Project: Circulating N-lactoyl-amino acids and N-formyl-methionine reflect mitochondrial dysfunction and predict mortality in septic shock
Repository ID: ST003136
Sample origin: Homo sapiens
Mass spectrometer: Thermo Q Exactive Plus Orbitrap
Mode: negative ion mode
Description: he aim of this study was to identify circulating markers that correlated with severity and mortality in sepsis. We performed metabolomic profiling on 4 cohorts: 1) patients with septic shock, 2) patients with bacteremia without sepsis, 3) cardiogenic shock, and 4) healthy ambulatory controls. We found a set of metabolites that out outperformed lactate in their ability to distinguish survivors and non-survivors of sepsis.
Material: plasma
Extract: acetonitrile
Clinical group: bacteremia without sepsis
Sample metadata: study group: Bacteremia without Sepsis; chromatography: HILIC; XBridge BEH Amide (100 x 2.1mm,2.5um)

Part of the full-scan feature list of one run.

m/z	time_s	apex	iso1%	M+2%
255.582	108	5.3e4	-	-
169.048	108	4.0e4	-	-
142.095	108	3.9e4	-	-
495.308	109	2.9e5	33	-
203.997	109	1.8e5	-	-
164.018	109	1.1e5	-	-
109.041	109	1.1e5	-	-
154.984	109	1.0e5	-	-
203.129	109	7.1e4	-	-
216.078	109	5.5e4	-	-
247.155	109	5.0e4	-	-
561.380	109	4.2e4	-	-
196.036	109	3.4e4	-	-
887.558	109	3.4e4	-	-
143.046	109	3.2e4	-	-
394.056	111	8.3e5	13	-
117.030	111	5.4e5	-	-
342.138	111	2.6e5	-	-
169.018	111	2.1e5	-	-
213.044	111	1.8e5	-	-
249.113	111	1.3e5	-	-
174.056	111	1.1e5	-	-
207.051	111	7.8e4	-	-
446.087	111	6.5e4	-	-
85.066	111	4.4e4	-	-
211.097	111	4.3e4	-	-
200.056	111	4.1e4	-	-
375.203	111	4.1e4	-	-
335.223	111	3.9e4	-	-
398.124	111	3.9e4	-	-
240.036	111	3.8e4	-	-
337.202	111	3.6e4	-	-
221.083	111	3.4e4	-	-
130.066	112	5.3e5	10	-
331.061	112	2.7e5	-	-
171.103	112	1.6e5	-	-
274.079	112	1.4e5	-	-
134.007	112	1.2e5	-	-
212.038	112	9.8e4	-	-
632.145	112	7.4e4	-	-
